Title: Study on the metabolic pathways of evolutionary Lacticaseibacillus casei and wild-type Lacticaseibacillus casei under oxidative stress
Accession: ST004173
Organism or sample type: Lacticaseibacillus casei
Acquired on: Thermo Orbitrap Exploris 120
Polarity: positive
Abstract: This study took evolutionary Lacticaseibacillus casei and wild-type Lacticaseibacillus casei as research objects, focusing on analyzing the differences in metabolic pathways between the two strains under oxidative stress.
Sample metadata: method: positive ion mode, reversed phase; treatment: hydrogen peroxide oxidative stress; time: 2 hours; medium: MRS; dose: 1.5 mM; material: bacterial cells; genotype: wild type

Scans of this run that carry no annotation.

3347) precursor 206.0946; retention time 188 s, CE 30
133.0843 <0.02>
145.0844 <0.06>
146.0600 <0.11>
147.0636 <0.31>
160.0951 <0.06>
188.0705 <0.07>
189.0739 <1.00>

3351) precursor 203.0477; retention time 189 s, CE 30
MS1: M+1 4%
156.0389 <0.20>
157.0423 <1.00>
203.0477 <0.07>

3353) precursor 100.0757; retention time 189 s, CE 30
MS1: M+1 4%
100.0392 <0.01>
100.0757 <1.00>

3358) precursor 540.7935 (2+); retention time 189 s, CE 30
129.0662 <0.10>
129.1023 <0.59>
146.0927 <0.06>
155.0818 <0.10>
155.1173 <0.07>
157.0972 <0.34>
171.0763 <0.17>
183.1130 <0.12>
228.1344 <0.07>
254.1501 <0.09>
257.1247 <0.13>
257.1615 <0.08>
284.1604 <0.07>
285.1557 <0.09>
311.1698 <0.06>
328.1979 <0.16>
363.2010 <0.23>
363.7028 <0.07>
425.2139 <0.18>
442.2409 <0.31>
612.3475 <0.10>
725.3944 <1.00>
726.3965 <0.32>
796.4325 <0.09>
853.4521 <0.31>
854.4536 <0.12>
924.4905 <0.29>
925.4931 <0.12>

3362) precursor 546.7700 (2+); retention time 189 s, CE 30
127.0869 <0.09>
129.1023 <0.07>
143.1180 <0.35>
147.0765 <0.20>
155.0815 <0.15>
171.0766 <0.37>
171.1124 <0.08>
227.1020 <0.11>
244.1293 <1.00>
245.1335 <0.09>
268.1298 <0.16>
301.1509 <0.19>
325.1495 <0.07>
339.1664 <0.20>
396.1866 <0.10>
410.2426 <0.09>
412.1817 <0.07>
414.1983 <0.89>
415.2013 <0.15>
438.1938 <0.08>
481.2391 <0.19>
509.2350 <0.52>
510.2382 <0.12>
651.3254 <0.11>
655.3038 <0.08>
679.3066 <0.25>
680.3137 <0.08>
752.3592 <0.11>

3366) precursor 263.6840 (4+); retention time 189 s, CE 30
114.5651 <0.10>
123.1169 <1.00>
124.1202 <0.08>
143.0941 <0.64>
143.5955 <0.09>
145.0497 <0.15>
157.1336 <0.18>
162.0766 <0.14>
164.6091 <0.09>
184.1332 <0.16>
193.1385 <0.92>
193.6403 <0.18>
202.1075 <0.79>
203.1110 <0.07>
223.4876 <0.11>
227.1386 <0.10>
234.1772 <0.16>
243.1471 <0.12>
244.1656 <0.13>
245.1491 <0.20>
250.8474 <0.07>
284.1858 <0.15>
293.1902 <0.11>
302.1964 <0.55>
303.1995 <0.08>
324.2162 <0.08>
341.2169 <0.11>
345.2384 <0.25>

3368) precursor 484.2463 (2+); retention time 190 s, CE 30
101.0708 <0.06>
110.0716 <0.03>
127.0865 <0.04>
129.0663 <0.04>
129.1022 <0.05>
143.0815 <0.05>
155.0811 <0.08>
171.0764 <0.23>
187.1078 <1.00>
188.1026 <0.11>
242.1135 <0.29>
244.1291 <0.19>
259.1413 <0.07>
268.1298 <0.06>
299.1344 <0.10>
327.2036 <0.13>
342.1751 <0.07>
355.1995 <0.08>
357.1771 <0.71>
358.1797 <0.09>
370.1710 <0.17>
381.2146 <0.03>
384.2285 <0.04>
412.2289 <0.05>
438.2422 <0.04>
455.2626 <0.10>
484.2487 <0.04>
653.3248 <0.09>

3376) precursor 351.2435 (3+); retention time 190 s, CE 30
120.0808 <0.23>
123.1168 <0.48>
129.1024 <0.07>
143.0941 <0.19>
184.1344 <0.14>
184.1699 <0.18>
193.1385 <1.00>
193.6405 <0.21>
202.1073 <0.49>
234.1779 <0.14>
245.1499 <0.07>
250.8479 <0.06>
284.1850 <0.15>
284.6834 <0.25>
285.1841 <0.14>
288.1092 <0.06>
302.1967 <0.32>
317.8808 <0.14>
318.2156 <0.10>
324.2172 <0.09>
334.7272 <0.39>
335.2292 <0.15>
345.2378 <0.13>
351.2442 <0.09>
385.2689 <0.07>
434.7820 <0.07>
485.2852 <0.09>
585.3756 <0.26>

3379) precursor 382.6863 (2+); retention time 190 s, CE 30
84.0443 <0.12>
84.0808 <0.20>
86.0963 <0.09>
102.0550 <0.15>
102.0913 <0.08>
129.1021 <0.19>
147.1129 <0.18>
167.0815 <0.48>
168.0851 <0.12>
178.0499 <0.12>
185.0919 <0.09>
195.0763 <0.31>
196.0603 <0.24>
196.0807 <0.08>
197.0638 <0.08>
213.0868 <0.08>
217.1339 <0.23>
218.1371 <0.11>
226.1549 <0.18>
244.1655 <1.00>
245.1260 <0.07>
245.1689 <0.40>
259.0745 <0.14>
260.0775 <0.07>
391.2340 <0.08>
392.2359 <0.07>
488.2871 <0.08>
489.2896 <0.15>

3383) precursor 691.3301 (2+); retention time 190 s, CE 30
145.0974 <0.22>
171.0765 <0.55>
185.0926 <0.22>
189.0873 <0.26>
220.1293 <0.19>
244.1295 <0.17>
254.1138 <0.29>
272.1238 <0.37>
286.1395 <0.35>
318.1114 <0.28>
325.1481 <0.16>
343.1612 <0.14>
382.1693 <0.19>
462.2017 <0.36>
473.2339 <0.28>
485.2729 <0.45>
493.2514 <0.23>
495.2585 <0.33>
513.2671 <0.40>
516.2439 <0.21>
525.2501 <0.54>
525.7527 <0.19>
537.2345 <1.00>
538.2397 <0.20>
553.2635 <0.20>
707.3378 <0.21>
778.3778 <0.14>
1049.4946 <0.22>

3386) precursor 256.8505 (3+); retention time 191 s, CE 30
81.0698 <0.15>
84.0810 <0.04>
85.0646 <0.06>
95.0857 <0.04>
102.0913 <1.00>
103.0952 <0.05>
120.0810 <0.04>
123.1168 <0.63>
124.1200 <0.06>
128.1070 <0.04>
145.0496 <0.04>
162.0763 <0.03>
164.6093 <0.12>
173.1231 <0.04>
193.1384 <0.67>
193.6400 <0.15>
202.1075 <0.31>
203.1107 <0.02>
206.1470 <0.03>
284.1855 <0.06>
293.1900 <0.08>
293.6946 <0.03>
302.1963 <0.46>
303.1992 <0.08>
324.2191 <0.07>
345.2384 <0.26>
346.2413 <0.04>
424.3053 <0.03>

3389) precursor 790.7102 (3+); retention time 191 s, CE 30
169.0975 <0.38>
169.1336 <0.37>
171.0769 <0.40>
215.1393 <0.19>
226.1187 <0.47>
242.1137 <0.34>
244.1295 <1.00>
268.1288 <0.26>
301.1511 <0.60>
323.2083 <0.31>
339.2105 <0.20>
351.2050 <0.19>
367.2000 <0.20>
396.1799 <0.15>
408.2274 <0.14>
424.2204 <0.16>
483.2202 <0.18>
651.3448 <0.21>
667.3420 <0.25>
880.3888 <0.18>
898.4007 <0.28>
1208.5720 <0.17>
1236.5680 <0.31>
1237.5676 <0.21>
1477.6683 <0.24>
1478.6604 <0.18>
1718.8044 <0.20>
1719.7679 <0.18>

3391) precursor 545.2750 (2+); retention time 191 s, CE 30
120.0809 <0.66>
129.1024 <0.09>
143.0816 <0.54>
171.0765 <1.00>
177.1023 <0.97>
178.1055 <0.10>
205.0977 <0.11>
226.1553 <0.10>
242.1137 <0.33>
244.1655 <0.29>
260.1243 <0.46>
301.1876 <0.38>
357.1410 <0.24>
372.2256 <0.31>
442.7274 <0.91>
443.2286 <0.56>
443.7286 <0.11>
528.3155 <0.51>
529.3160 <0.12>
643.3412 <0.69>
644.3445 <0.26>
714.3784 <0.55>
715.3813 <0.19>
771.3995 <0.92>
772.4019 <0.41>
773.4061 <0.08>
884.4490 <0.35>
885.4485 <0.20>

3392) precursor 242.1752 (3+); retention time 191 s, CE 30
81.0699 <0.30>
84.0808 <0.06>
85.0648 <0.10>
86.0965 <0.13>
102.0914 <0.93>
123.1169 <1.00>
124.1203 <0.09>
129.1022 <0.19>
140.1435 <0.30>
142.5965 <0.13>
145.0495 <0.07>
164.6093 <0.09>
171.1254 <0.71>
171.6270 <0.13>
193.1384 <0.42>
193.6400 <0.09>
197.1286 <0.22>
202.1075 <0.46>
225.1233 <0.23>
240.1589 <0.05>
258.1700 <0.59>
259.1725 <0.08>
271.1776 <0.07>
301.2125 <0.13>
302.1957 <0.39>
303.1995 <0.06>
324.2159 <0.09>
345.2382 <0.18>

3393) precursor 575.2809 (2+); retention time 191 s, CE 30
143.1179 <0.54>
155.0818 <0.16>
171.0766 <0.60>
217.1178 <0.24>
226.1185 <0.32>
227.1030 <0.15>
268.1302 <0.21>
284.1224 <0.31>
285.1577 <0.24>
301.1515 <0.39>
302.1318 <0.27>
314.1705 <0.47>
314.6509 <0.21>
339.1639 <0.29>
363.1776 <0.17>
396.1873 <0.33>
397.1756 <0.15>
410.2408 <0.17>
428.2137 <0.24>
438.1994 <0.19>
471.2206 <0.56>
472.2050 <0.52>
481.2350 <0.30>
509.2343 <1.00>
510.2341 <0.19>
651.3286 <0.18>
679.3054 <0.50>
838.4269 <0.14>

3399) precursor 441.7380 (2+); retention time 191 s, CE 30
101.0710 <0.44>
116.0710 <0.04>
127.0866 <0.35>
129.1027 <0.05>
143.1178 <0.08>
155.0815 <0.44>
171.0764 <0.17>
171.1127 <0.10>
173.0912 <0.05>
186.0875 <0.04>
187.1077 <1.00>
188.1079 <0.09>
188.1380 <0.07>
242.1135 <0.48>
244.1294 <0.39>
245.1325 <0.05>
259.1397 <0.05>
299.1368 <0.07>
299.1707 <0.07>
313.1875 <0.26>
325.1506 <0.04>
341.1821 <0.23>
353.1451 <0.05>
370.2085 <0.10>
398.2028 <0.10>
540.2767 <0.08>
584.3035 <0.06>
585.3278 <0.05>

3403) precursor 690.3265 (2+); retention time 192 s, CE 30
155.0815 <0.23>
159.0769 <0.09>
171.0767 <0.17>
187.0717 <0.11>
189.0872 <0.72>
228.0978 <0.19>
244.1292 <0.08>
268.1305 <0.18>
283.1411 <0.09>
285.1204 <0.08>
286.1400 <1.00>
287.1425 <0.08>
288.1189 <0.14>
325.1501 <0.09>
396.1446 <0.13>
414.1616 <0.16>
432.1725 <0.08>
456.2094 <0.23>
493.2383 <0.17>
550.2620 <0.29>
553.2623 <0.88>
554.2670 <0.21>
610.2843 <0.30>
778.3670 <0.14>
827.3947 <0.09>
835.3962 <0.39>
836.3981 <0.13>
1094.5083 <0.09>

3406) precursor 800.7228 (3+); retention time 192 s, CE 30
183.1493 <0.30>
199.1075 <0.07>
217.1183 <1.00>
218.1218 <0.10>
226.1188 <0.10>
256.1293 <0.41>
268.1296 <0.07>
274.1400 <0.25>
341.2188 <0.14>
408.2263 <0.11>
426.2381 <0.06>
442.2290 <0.13>
467.2258 <0.11>
493.2401 <0.09>
499.2529 <0.09>
513.2683 <0.09>
536.2798 <0.07>
541.2621 <0.11>
564.2773 <0.17>
621.2999 <0.11>
849.3774 <0.07>
969.4266 <0.10>
989.5029 <0.14>
990.5117 <0.07>
1137.5121 <0.08>
1138.5135 <0.07>
1194.5389 <0.13>
1195.5565 <0.07>

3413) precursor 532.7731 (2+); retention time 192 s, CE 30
127.0866 <0.47>
129.1023 <0.78>
141.1025 <0.19>
155.0815 <0.86>
157.0972 <0.18>
169.0971 <0.31>
171.0765 <0.43>
187.1076 <0.30>
226.1187 <0.46>
244.1293 <0.97>
268.1288 <0.20>
301.1507 <0.61>
304.6559 <0.15>
333.1668 <0.15>
339.1645 <0.15>
438.2329 <0.19>
481.2425 <0.19>
495.2584 <0.20>
509.2344 <0.65>
510.2343 <0.16>
580.3079 <0.23>
608.3041 <0.35>
637.3317 <0.17>
647.3193 <0.26>
665.3262 <1.00>
666.3267 <0.24>
794.4564 <0.16>
952.4916 <0.17>

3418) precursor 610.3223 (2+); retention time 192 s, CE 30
127.0866 <0.66>
143.1179 <0.21>
155.0815 <0.57>
171.0765 <0.38>
183.1493 <0.40>
211.1441 <0.19>
250.1185 <0.11>
268.1297 <0.28>
286.1756 <0.33>
325.1500 <0.17>
353.2188 <0.35>
381.2137 <0.18>
410.2396 <0.10>
438.2352 <0.11>
440.2398 <0.25>
456.2457 <0.42>
525.2722 <0.24>
535.2884 <0.26>
553.2975 <0.24>
610.3216 <0.62>
612.3103 <0.51>
613.3121 <0.11>
669.3319 <1.00>
670.3351 <0.24>
782.4172 <0.17>
879.4678 <0.17>
936.4891 <0.16>
1049.5391 <0.24>

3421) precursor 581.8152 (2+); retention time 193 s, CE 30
143.0815 <0.11>
143.1179 <0.25>
155.0815 <0.08>
171.0764 <0.29>
183.1492 <0.34>
211.1440 <0.10>
268.1289 <0.10>
268.1655 <0.05>
353.2186 <0.22>
381.2136 <0.06>
410.2397 <0.08>
411.7271 <0.32>
412.2283 <0.10>
438.2355 <0.07>
496.7622 <0.27>
497.2635 <0.12>
555.2887 <0.39>
556.2907 <0.07>
612.3102 <1.00>
613.3132 <0.23>
725.3949 <0.21>
726.3983 <0.06>
822.4471 <0.22>
823.4507 <0.08>
879.4675 <0.23>
880.4679 <0.07>
992.5161 <0.26>
993.5192 <0.10>

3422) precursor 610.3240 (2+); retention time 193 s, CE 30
127.0867 <0.46>
143.1179 <0.22>
155.0815 <0.42>
171.0766 <0.37>
183.1493 <0.40>
211.1443 <0.16>
268.1293 <0.21>
286.1759 <0.24>
325.1490 <0.11>
353.2186 <0.34>
381.2143 <0.15>
410.2397 <0.12>
438.2353 <0.13>
440.2400 <0.28>
456.2460 <0.27>
525.2724 <0.27>
525.7742 <0.13>
535.2888 <0.15>
553.2994 <0.15>
610.3214 <0.43>
612.3103 <0.56>
613.3148 <0.12>
669.3320 <1.00>
670.3351 <0.25>
782.4163 <0.15>
879.4688 <0.15>
936.4910 <0.17>
1049.5389 <0.19>

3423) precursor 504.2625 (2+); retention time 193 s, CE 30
127.0868 <0.27>
129.1024 <0.39>
143.0816 <0.04>
155.0816 <0.44>
157.0969 <0.07>
171.0765 <0.19>
187.1078 <1.00>
188.1113 <0.07>
242.1132 <0.05>
244.1293 <0.47>
245.1312 <0.04>
268.1291 <0.07>
334.7282 <0.04>
339.1650 <0.10>
410.2428 <0.09>
438.2326 <0.09>
481.2418 <0.12>
495.2586 <0.08>
509.2351 <0.36>
510.2387 <0.08>
566.2477 <0.04>
580.3112 <0.13>
608.3052 <0.15>
637.3331 <0.07>
647.3170 <0.10>
665.3252 <0.17>
666.3287 <0.06>
681.3575 <0.10>

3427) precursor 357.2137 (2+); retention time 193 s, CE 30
84.0445 <0.04>
84.0807 <0.03>
86.0965 <0.16>
102.0551 <0.02>
116.0708 <0.03>
118.0863 <0.03>
127.0866 <0.04>
129.0661 <0.04>
129.1023 <0.10>
133.0611 <0.02>
143.1180 <0.03>
148.0604 <0.03>
155.0816 <0.12>
183.1492 <0.10>
187.1077 <0.24>
226.1188 <0.12>
229.1547 <1.00>
244.1297 <0.04>
286.1761 <0.14>
311.2092 <0.03>
339.2049 <0.02>
357.2118 <0.02>

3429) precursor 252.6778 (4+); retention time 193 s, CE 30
120.0811 <0.12>
123.1170 <1.00>
124.1203 <0.10>
129.1024 <0.05>
140.1437 <0.19>
142.5964 <0.09>
143.0944 <0.15>
145.0499 <0.12>
162.0762 <0.07>
164.6099 <0.10>
166.0860 <0.10>
171.1255 <0.71>
171.6279 <0.13>
193.1386 <0.66>
193.6404 <0.14>
202.1077 <0.63>
203.1114 <0.06>
208.8127 <0.06>
212.1653 <0.07>
234.1777 <0.05>
258.1704 <0.37>
259.1741 <0.05>
271.1774 <0.06>
284.1872 <0.09>
301.2119 <0.10>
302.1951 <0.21>
324.2175 <0.08>
345.2381 <0.14>

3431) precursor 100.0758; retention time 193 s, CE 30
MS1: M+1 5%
100.0394 <0.01>
100.0757 <1.00>

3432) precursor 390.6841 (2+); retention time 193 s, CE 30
84.0444 <0.09>
84.0808 <0.14>
86.0964 <0.11>
101.1073 <0.03>
102.0550 <0.14>
120.0810 <0.08>
129.1022 <0.18>
130.0863 <0.06>
136.0426 <0.13>
147.1127 <0.18>
166.0532 <0.04>
167.0815 <0.58>
185.0921 <0.27>
217.1337 <0.27>
226.1549 <0.14>
230.1392 <0.05>
244.1655 <1.00>
244.6469 <0.14>
245.1279 <0.08>
245.1690 <0.08>
247.0746 <0.22>
265.0853 <0.08>
275.0698 <0.14>
293.0798 <0.04>
307.1653 <0.14>
355.1861 <0.11>
372.2247 <0.04>
488.2874 <0.16>

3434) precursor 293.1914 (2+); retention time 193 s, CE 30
62.0601 <0.11>
70.0652 <0.10>
72.0810 <0.04>
81.0699 <0.08>
84.0810 <0.05>
86.0965 <0.19>
102.0914 <0.70>
103.0947 <0.03>
123.1169 <0.48>
124.1205 <0.04>
129.1022 <0.05>
136.0757 <0.03>
145.0495 <0.11>
162.0766 <0.04>
193.1385 <1.00>
193.6400 <0.19>
202.1075 <0.74>
203.1110 <0.07>
206.1464 <0.05>
293.1909 <0.21>
302.1964 <0.32>
303.1981 <0.05>
324.2177 <0.06>
345.2391 <0.09>
402.2120 <0.16>
403.2173 <0.03>
424.3083 <0.04>
524.3210 <0.03>

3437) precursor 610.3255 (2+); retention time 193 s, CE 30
127.0867 <0.30>
132.1020 <0.17>
143.1179 <0.22>
155.0814 <0.25>
171.0765 <0.36>
183.1492 <0.38>
207.0801 <0.21>
211.1446 <0.12>
235.0748 <0.63>
268.1294 <0.17>
286.1767 <0.09>
353.2180 <0.29>
381.2138 <0.12>
410.2397 <0.10>
438.2366 <0.10>
440.2377 <0.26>
456.2491 <0.09>
525.2724 <0.23>
525.7755 <0.12>
610.3244 <0.25>
612.3097 <0.55>
613.3113 <0.14>
669.3319 <1.00>
670.3342 <0.25>
782.4158 <0.17>
879.4684 <0.17>
936.4930 <0.17>
1049.5392 <0.22>

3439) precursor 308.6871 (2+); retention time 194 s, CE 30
70.0652 <0.08>
72.0807 <0.04>
82.0653 <0.03>
84.0809 <0.03>
86.0601 <0.12>
86.0964 <0.82>
87.0997 <0.04>
100.0757 <0.03>
120.0809 <0.07>
128.0706 <0.28>
129.1022 <0.05>
143.0819 <0.05>
143.1179 <1.00>
144.1218 <0.05>
145.0972 <0.17>
163.1078 <0.14>
171.0764 <0.52>
171.1124 <0.11>
177.1022 <0.04>
214.6282 <0.04>
223.6343 <0.05>
256.1658 <0.07>
258.1813 <0.05>
276.1926 <0.03>
284.1605 <0.17>
333.2140 <0.04>
428.2490 <0.03>
446.2608 <0.16>

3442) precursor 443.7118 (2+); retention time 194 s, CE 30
102.0550 <0.54>
120.0656 <0.78>
126.0550 <0.40>
129.1021 <0.24>
143.0815 <0.15>
155.0813 <0.14>
171.0764 <0.92>
189.0870 <0.34>
195.1127 <0.23>
199.0714 <0.38>
199.1067 <0.15>
216.0981 <0.32>
217.0814 <0.50>
227.1026 <0.59>
229.1553 <0.17>
244.1291 <0.25>
296.1235 <0.23>
296.1613 <0.22>
324.1555 <1.00>
325.1583 <0.15>
326.6689 <0.29>
327.1617 <0.29>
340.1891 <0.26>
409.2459 <0.28>
437.2409 <0.35>
455.2143 <0.22>
551.2819 <0.18>
625.3058 <0.15>

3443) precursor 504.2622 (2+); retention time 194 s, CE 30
127.0866 <0.30>
129.1023 <0.38>
130.1057 <0.06>
155.0815 <0.39>
156.0857 <0.06>
157.0974 <0.08>
171.0764 <0.18>
187.1077 <1.00>
188.1111 <0.21>
244.1292 <0.43>
245.1325 <0.13>
268.1292 <0.07>
339.1640 <0.09>
340.1696 <0.06>
438.2364 <0.06>
439.2358 <0.06>
481.2403 <0.07>
482.2421 <0.06>
509.2351 <0.23>
510.2379 <0.21>
580.3091 <0.06>
581.3109 <0.10>
608.3023 <0.08>
609.3083 <0.10>
648.3177 <0.08>
665.3259 <0.09>
666.3284 <0.14>
682.3597 <0.07>

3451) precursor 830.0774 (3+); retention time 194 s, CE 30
171.0765 <0.14>
268.1299 <0.12>
299.1717 <0.20>
411.7273 <0.14>
496.7618 <0.27>
497.2628 <0.12>
555.2885 <0.19>
612.3104 <0.41>
613.3138 <0.11>
822.4474 <0.14>
869.4349 <0.11>
879.4699 <0.14>
930.9771 <0.12>
992.5165 <1.00>
993.5191 <0.45>
994.5183 <0.14>
1162.6224 <0.49>
1163.6232 <0.28>
1167.0728 <0.20>
1167.5756 <0.24>
1168.0768 <0.15>
1171.5253 <0.11>
1277.6489 <0.24>
1278.6521 <0.15>
1447.7562 <0.19>
1448.7549 <0.13>
1562.7804 <0.15>
1563.7811 <0.13>

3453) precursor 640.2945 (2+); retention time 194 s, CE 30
143.0816 <0.08>
155.0814 <0.10>
159.0762 <0.06>
169.0970 <0.05>
171.0765 <0.44>
187.0717 <0.05>
205.0819 <0.06>
226.1183 <0.09>
229.1546 <0.06>
268.1294 <0.18>
311.1711 <0.09>
318.1298 <0.42>
339.1645 <0.16>
396.1849 <0.16>
415.1823 <1.00>
416.1844 <0.13>
438.1933 <0.05>
472.2033 <0.09>
481.2779 <0.26>
509.2727 <0.22>
548.2790 <0.05>
585.2510 <0.59>
586.2567 <0.11>
612.3072 <0.05>
667.3433 <0.07>
677.3235 <0.06>
679.3405 <0.16>
695.3342 <0.10>

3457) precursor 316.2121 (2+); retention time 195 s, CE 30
70.0652 <0.10>
72.0810 <0.02>
84.0808 <0.02>
86.0964 <0.14>
87.0440 <0.03>
102.0914 <0.04>
116.0706 <0.25>
123.1168 <0.04>
129.1022 <0.03>
157.0974 <0.02>
159.0650 <0.05>
173.1285 <0.16>
176.0917 <0.22>
184.1695 <0.02>
185.0913 <0.02>
193.1381 <0.03>
193.6397 <0.03>
199.1802 <0.05>
201.1232 <0.05>
203.1134 <0.05>
216.1230 <0.76>
260.1497 <0.02>
316.2121 <1.00>

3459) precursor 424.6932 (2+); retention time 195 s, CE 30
110.0716 <0.07>
120.0808 <0.16>
127.0868 <0.11>
129.1024 <0.13>
136.0757 <0.78>
141.0661 <0.12>
155.0815 <0.18>
159.0764 <0.10>
171.0765 <0.17>
193.0972 <1.00>
194.1010 <0.07>
213.1233 <0.31>
215.1390 <0.48>
221.0921 <0.07>
272.1608 <0.11>
286.1029 <0.20>
297.1201 <0.06>
325.1536 <0.09>
329.1464 <0.09>
357.1403 <0.16>
368.1556 <0.09>
386.1687 <0.09>
396.1516 <0.13>
396.2242 <0.11>
414.1622 <0.44>
415.1659 <0.06>
606.2509 <0.07>
628.2935 <0.07>

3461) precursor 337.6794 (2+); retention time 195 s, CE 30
72.0808 <0.58>
73.0841 <0.02>
84.0444 <0.07>
86.0964 <0.06>
115.0866 <0.03>
120.0807 <0.10>
127.0501 <0.02>
130.0499 <0.12>
136.0757 <0.04>
143.1178 <0.90>
144.1216 <0.05>
145.0606 <0.02>
147.0764 <0.26>
165.5942 <0.08>
166.0856 <0.08>
171.1127 <0.14>
173.0553 <0.02>
227.1026 <0.13>
233.1284 <0.19>
234.1316 <0.02>
244.1291 <1.00>
245.1319 <0.09>
261.1233 <0.14>
268.1649 <0.02>
274.1187 <0.03>
407.1933 <0.05>

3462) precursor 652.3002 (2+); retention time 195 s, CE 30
143.0815 <0.41>
147.0764 <0.67>
155.0817 <0.14>
171.0765 <0.85>
198.0873 <0.15>
214.1186 <0.20>
242.1135 <1.00>
268.1289 <0.11>
273.1194 <0.12>
285.1560 <0.32>
313.1507 <0.43>
325.1505 <0.10>
339.1658 <0.18>
388.1830 <0.82>
389.1878 <0.11>
396.1856 <0.13>
440.2156 <0.12>
497.2343 <0.10>
611.2790 <0.12>
616.3070 <0.14>
644.3040 <0.17>
751.3423 <0.11>
769.3481 <0.12>
814.3723 <0.13>
898.4037 <0.25>
916.4162 <0.29>
917.4155 <0.12>
1086.4933 <0.17>

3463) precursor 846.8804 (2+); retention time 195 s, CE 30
155.0816 <0.25>
163.0715 <0.11>
171.0765 <0.16>
268.1290 <0.19>
300.1190 <0.20>
325.1510 <0.11>
369.1817 <0.10>
397.1723 <0.34>
454.1920 <0.15>
462.1832 <0.35>
484.2031 <0.08>
505.2428 <0.12>
509.2728 <0.09>
541.2294 <0.11>
559.2361 <1.00>
560.2396 <0.17>
569.2389 <0.20>
616.2562 <0.24>
626.2603 <0.15>
893.3908 <0.12>
942.4686 <0.09>
1006.4702 <0.16>
1013.5073 <0.19>
1070.5244 <0.21>
1077.5026 <0.24>
1078.5026 <0.09>
1134.5261 <0.55>
1135.5284 <0.20>

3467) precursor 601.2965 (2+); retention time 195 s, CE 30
141.0659 <0.23>
143.0816 <0.22>
159.0765 <0.32>
171.0765 <0.34>
187.0715 <0.16>
200.1395 <0.08>
226.1558 <0.07>
244.1654 <0.21>
285.1195 <0.56>
301.1882 <0.08>
370.2095 <0.20>
398.2044 <0.07>
414.2349 <1.00>
415.2387 <0.15>
499.7515 <0.19>
500.2528 <0.09>
508.2647 <0.26>
508.7639 <0.13>
561.3043 <0.11>
618.3246 <0.66>
619.3277 <0.18>
731.4105 <0.23>
845.4524 <0.17>
846.4467 <0.07>
902.4728 <0.26>
903.4762 <0.12>
1015.5210 <0.21>
1016.5253 <0.09>

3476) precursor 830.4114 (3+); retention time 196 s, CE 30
171.0767 <0.12>
183.1494 <0.09>
299.1714 <0.20>
411.7277 <0.12>
496.7620 <0.29>
497.2626 <0.13>
555.2888 <0.19>
612.3104 <0.44>
613.3127 <0.14>
822.4481 <0.12>
869.4384 <0.10>
879.4700 <0.13>
930.9748 <0.10>
992.5162 <1.00>
993.5186 <0.56>
994.5228 <0.17>
1162.6213 <0.38>
1163.6226 <0.26>
1167.0800 <0.12>
1167.5731 <0.26>
1168.0751 <0.17>
1171.5270 <0.10>
1277.6488 <0.17>
1278.6523 <0.13>
1447.7520 <0.13>
1448.7563 <0.13>
1562.7826 <0.15>
1563.7920 <0.11>

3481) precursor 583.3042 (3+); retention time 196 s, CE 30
155.0815 <0.28>
171.0767 <0.20>
183.1493 <0.33>
186.1235 <0.09>
254.1501 <0.13>
255.1515 <0.07>
272.1604 <0.17>
273.1636 <0.09>
278.1478 <0.13>
329.1836 <0.19>
330.1850 <0.11>
353.2182 <0.17>
411.7282 <0.15>
442.2413 <0.17>
496.7612 <0.12>
555.2883 <0.44>
556.2909 <0.11>
612.3102 <1.00>
613.3119 <0.29>
725.3925 <0.22>
726.3981 <0.10>
756.3863 <0.13>
822.4488 <0.16>
879.4684 <0.22>
880.4689 <0.09>
926.4526 <0.17>
992.5185 <0.17>
993.5157 <0.10>

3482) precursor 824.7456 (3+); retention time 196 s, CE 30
171.0766 <0.15>
183.1494 <0.11>
268.1306 <0.11>
283.1767 <0.19>
411.7269 <0.13>
496.7618 <0.28>
497.2617 <0.12>
555.2889 <0.22>
612.3104 <0.43>
613.3122 <0.13>
822.4470 <0.17>
879.4712 <0.15>
922.9799 <0.15>
923.4764 <0.13>
992.5170 <1.00>
993.5201 <0.53>
994.5217 <0.19>
1159.0748 <0.23>
1159.5720 <0.27>
1160.0688 <0.11>
1162.6228 <0.46>
1163.6229 <0.32>
1277.6479 <0.20>
1278.6525 <0.16>
1447.7539 <0.17>
1448.7571 <0.11>
1562.7831 <0.17>
1563.7775 <0.13>

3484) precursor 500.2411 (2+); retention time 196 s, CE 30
117.0659 <0.07>
120.0808 <0.04>
127.0504 <0.04>
127.0866 <0.38>
129.1022 <0.07>
136.0755 <0.04>
145.0605 <0.14>
147.0768 <0.05>
155.0815 <0.59>
169.1334 <0.12>
187.1077 <1.00>
188.1109 <0.06>
197.1282 <0.06>
209.0932 <0.06>
215.1393 <0.04>
226.1183 <0.08>
226.1554 <0.06>
227.1030 <0.04>
242.0777 <0.09>
244.1293 <0.56>
254.1496 <0.11>
260.0890 <0.06>
311.1714 <0.09>
341.1456 <0.04>
386.1298 <0.04>
440.2518 <0.08>
485.1988 <0.04>
497.2742 <0.13>

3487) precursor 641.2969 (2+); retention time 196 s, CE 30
143.0816 <0.12>
155.0817 <0.14>
159.0765 <0.11>
171.0765 <0.62>
172.0799 <0.11>
187.0717 <0.08>
226.1183 <0.10>
268.1299 <0.23>
311.1712 <0.09>
318.1303 <0.51>
319.1331 <0.19>
339.1649 <0.18>
396.1848 <0.17>
397.1861 <0.11>
415.1826 <1.00>
416.1852 <0.46>
456.2494 <0.12>
472.2036 <0.09>
481.2795 <0.24>
482.2809 <0.15>
509.2736 <0.19>
510.2761 <0.13>
585.2513 <0.51>
586.2548 <0.39>
587.2570 <0.07>
679.3409 <0.11>
680.3434 <0.12>
695.3315 <0.08>

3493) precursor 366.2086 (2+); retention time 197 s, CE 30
84.0808 <0.02>
86.0601 <0.06>
86.0964 <1.00>
87.0996 <0.04>
120.0807 <0.19>
129.1021 <0.03>
143.1178 <0.04>
171.0763 <0.04>
171.1127 <0.04>
177.1017 <0.03>
226.1548 <0.05>
233.1652 <0.02>
244.1654 <0.17>
301.1874 <0.07>
396.2254 <0.03>
414.2347 <0.49>
415.2387 <0.08>
561.3029 <0.04>
618.3246 <0.25>
619.3264 <0.07>

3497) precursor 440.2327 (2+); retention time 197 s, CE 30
116.0704 <0.11>
127.0866 <0.55>
155.0814 <1.00>
159.0764 <0.07>
171.0765 <0.08>
173.0920 <0.31>
183.1491 <0.63>
187.1076 <0.81>
212.1031 <0.08>
213.1231 <0.06>
240.1703 <0.19>
244.1293 <0.12>
244.1650 <0.06>
250.1551 <0.06>
256.1293 <0.26>
268.1290 <0.18>
268.1659 <0.20>
297.1929 <0.11>
325.1493 <0.12>
325.1882 <0.20>
341.2188 <0.18>
357.1765 <0.23>
426.2349 <0.06>
454.2299 <0.22>
511.2508 <0.11>
535.2891 <0.12>
675.3451 <0.06>
693.3577 <0.05>

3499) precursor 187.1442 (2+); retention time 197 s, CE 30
69.0699 <0.07>
84.0808 <0.48>
86.0964 <1.00>
87.0998 <0.04>
101.0708 <0.03>
101.1073 <0.04>
129.1022 <0.30>
132.1018 <0.04>
144.0809 <0.06>
145.9295 <0.03>
146.0600 <0.30>
147.1127 <0.10>
163.9402 <0.03>
170.0601 <0.02>
187.1442 <0.03>
243.1702 <0.12>
260.1968 <0.20>
261.2009 <0.03>

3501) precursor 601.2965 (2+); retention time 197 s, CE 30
141.0659 <0.25>
143.0813 <0.27>
159.0764 <0.36>
171.0763 <0.38>
187.0711 <0.17>
229.1550 <0.11>
244.1655 <0.18>
285.1193 <0.36>
286.1026 <0.25>
370.2105 <0.09>
371.1921 <0.12>
414.2349 <1.00>
415.2397 <0.19>
499.7484 <0.09>
508.2666 <0.13>
508.7558 <0.31>
509.2596 <0.12>
561.3042 <0.10>
618.3241 <0.67>
619.3254 <0.22>
669.3328 <0.13>
731.4097 <0.25>
846.4361 <0.18>
902.4728 <0.16>
903.4622 <0.29>
904.4610 <0.10>
1015.5220 <0.11>
1016.5151 <0.12>

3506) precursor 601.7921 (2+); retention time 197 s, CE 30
141.0659 <0.21>
143.0815 <0.29>
159.0764 <0.33>
171.0765 <0.35>
187.0711 <0.16>
229.1549 <0.10>
244.1655 <0.17>
285.1194 <0.20>
286.1024 <0.26>
301.1884 <0.08>
370.2084 <0.07>
371.1925 <0.13>
414.2347 <1.00>
415.2386 <0.19>
508.2646 <0.08>
508.7572 <0.38>
509.2582 <0.16>
561.3036 <0.09>
618.3242 <0.59>
619.3288 <0.17>
669.3316 <0.08>
731.4082 <0.25>
732.4121 <0.09>
846.4380 <0.22>
902.4712 <0.08>
903.4592 <0.33>
904.4605 <0.12>
1016.5122 <0.14>

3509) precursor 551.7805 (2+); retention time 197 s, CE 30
120.0808 <0.73>
129.1021 <0.14>
143.0816 <0.39>
171.0764 <0.74>
177.1023 <0.82>
205.0965 <0.08>
214.1185 <0.07>
226.1187 <0.08>
226.1550 <0.08>
242.1135 <0.34>
244.1647 <0.25>
301.1868 <0.37>
357.1384 <0.15>
372.2245 <0.32>
414.1622 <0.08>
449.7347 <1.00>
450.2371 <0.30>
499.2512 <0.08>
542.3310 <0.41>
543.3348 <0.08>
657.3571 <0.48>
658.3597 <0.12>
728.3938 <0.41>
729.3987 <0.12>
785.4150 <0.91>
786.4191 <0.24>
898.4647 <0.38>
899.4568 <0.12>
